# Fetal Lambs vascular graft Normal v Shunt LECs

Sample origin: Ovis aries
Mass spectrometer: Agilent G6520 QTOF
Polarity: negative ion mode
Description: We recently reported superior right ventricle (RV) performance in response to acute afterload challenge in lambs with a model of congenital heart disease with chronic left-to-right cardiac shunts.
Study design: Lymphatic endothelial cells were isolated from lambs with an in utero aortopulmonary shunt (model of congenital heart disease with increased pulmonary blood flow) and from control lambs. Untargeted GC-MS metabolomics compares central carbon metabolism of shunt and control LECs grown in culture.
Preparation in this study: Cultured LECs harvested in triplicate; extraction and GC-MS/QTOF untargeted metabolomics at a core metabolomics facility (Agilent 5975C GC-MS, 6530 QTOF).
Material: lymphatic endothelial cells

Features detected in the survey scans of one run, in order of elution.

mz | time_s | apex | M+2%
330.080 | 700 | 1.3e3 | -
169.011 | 700 | 1.3e3 | -
590.853 | 701 | 1.7e3 | -
734.802 | 701 | 1.4e3 | -
190.954 | 702 | 3.5e3 | -
686.858 | 702 | 1.6e3 | -
710.839 | 702 | 1.3e3 | -
932.734 | 702 | 1.3e3 | -
460.924 | 703 | 4.2e3 | -
207.006 | 703 | 2.0e3 | -
868.759 | 703 | 1.6e3 | -
646.856 | 704 | 2.0e3 | -
632.851 | 704 | 2.0e3 | -
946.730 | 704 | 1.3e3 | -
550.859 | 705 | 2.8e3 | -
696.820 | 705 | 1.4e3 | -
1172.632 | 705 | 1.3e3 | -
908.743 | 705 | 1.3e3 | -
1066.665 | 705 | 1.3e3 | -
218.949 | 706 | 2.5e3 | -
574.819 | 706 | 2.3e3 | -
128.007 | 706 | 1.4e3 | -
754.842 | 706 | 1.3e3 | -
526.897 | 707 | 3.6e3 | -
488.922 | 707 | 2.6e3 | -
1052.686 | 707 | 1.5e3 | -
162.840 | 707 | 1.3e3 | -
564.872 | 708 | 3.0e3 | -
1038.673 | 708 | 1.6e3 | -
882.761 | 708 | 1.4e3 | -
378.921 | 709 | 4.3e3 | -
444.893 | 709 | 3.9e3 | -
542.926 | 709 | 3.9e3 | -
758.759 | 709 | 2.4e3 | -
646.869 | 709 | 2.2e3 | -
508.847 | 709 | 2.1e3 | -
99.006 | 709 | 2.1e3 | -
247.985 | 709 | 1.8e3 | -
536.853 | 709 | 1.7e3 | -
494.996 | 709 | 1.6e3 | -
696.810 | 709 | 1.4e3 | -
652.909 | 709 | 1.3e3 | -
670.834 | 709 | 1.3e3 | -
1080.679 | 709 | 1.3e3 | -
540.908 | 710 | 3.6e3 | -
406.922 | 710 | 2.9e3 | -
152.030 | 710 | 2.4e3 | -
324.924 | 710 | 1.7e3 | -
710.829 | 710 | 1.5e3 | -
714.857 | 710 | 1.4e3 | -
369.980 | 710 | 1.3e3 | -
1056.679 | 710 | 1.3e3 | -
1012.696 | 710 | 1.3e3 | -
646.787 | 711 | 1.8e3 | -
686.865 | 711 | 1.7e3 | -
579.808 | 711 | 1.7e3 | -
1186.643 | 711 | 1.5e3 | -
202.993 | 711 | 1.4e3 | -
771.751 | 711 | 1.4e3 | -
362.890 | 712 | 4.0e3 | -
382.966 | 712 | 2.9e3 | -
300.964 | 712 | 2.9e3 | -
652.791 | 712 | 2.4e3 | -
680.783 | 712 | 1.7e3 | -
685.776 | 712 | 1.6e3 | -
932.718 | 712 | 1.4e3 | -
458.908 | 713 | 3.8e3 | -
628.836 | 713 | 1.7e3 | -
614.816 | 713 | 1.7e3 | -
939.777 | 713 | 1.5e3 | -
1144.639 | 713 | 1.4e3 | -
816.790 | 713 | 1.3e3 | -
401.867 | 713 | 1.3e3 | -
173.006 | 713 | 1.3e3 | -
970.687 | 714 | 2.7e3 | -
522.864 | 714 | 2.1e3 | -
844.761 | 714 | 1.4e3 | -
690.885 | 714 | 1.3e3 | -
176.055 | 715 | 4.2e3 | -
588.835 | 715 | 2.5e3 | -
632.836 | 715 | 2.2e3 | -
158.046 | 715 | 2.1e3 | -
512.880 | 715 | 2.1e3 | -
998.684 | 715 | 2.0e3 | -
538.849 | 715 | 1.4e3 | -
984.700 | 715 | 1.4e3 | -
586.956 | 715 | 1.4e3 | -
694.792 | 715 | 1.3e3 | -
484.885 | 716 | 2.6e3 | -
540.820 | 716 | 2.1e3 | -
579.814 | 716 | 2.0e3 | -
430.880 | 716 | 1.8e3 | -
613.805 | 716 | 1.4e3 | -
546.961 | 716 | 1.4e3 | -
680.791 | 716 | 1.4e3 | -
1080.678 | 716 | 1.3e3 | -
198.038 | 717 | 3.6e3 | -
468.855 | 717 | 3.4e3 | -
864.724 | 717 | 2.5e3 | -
131.082 | 717 | 2.1e3 | -
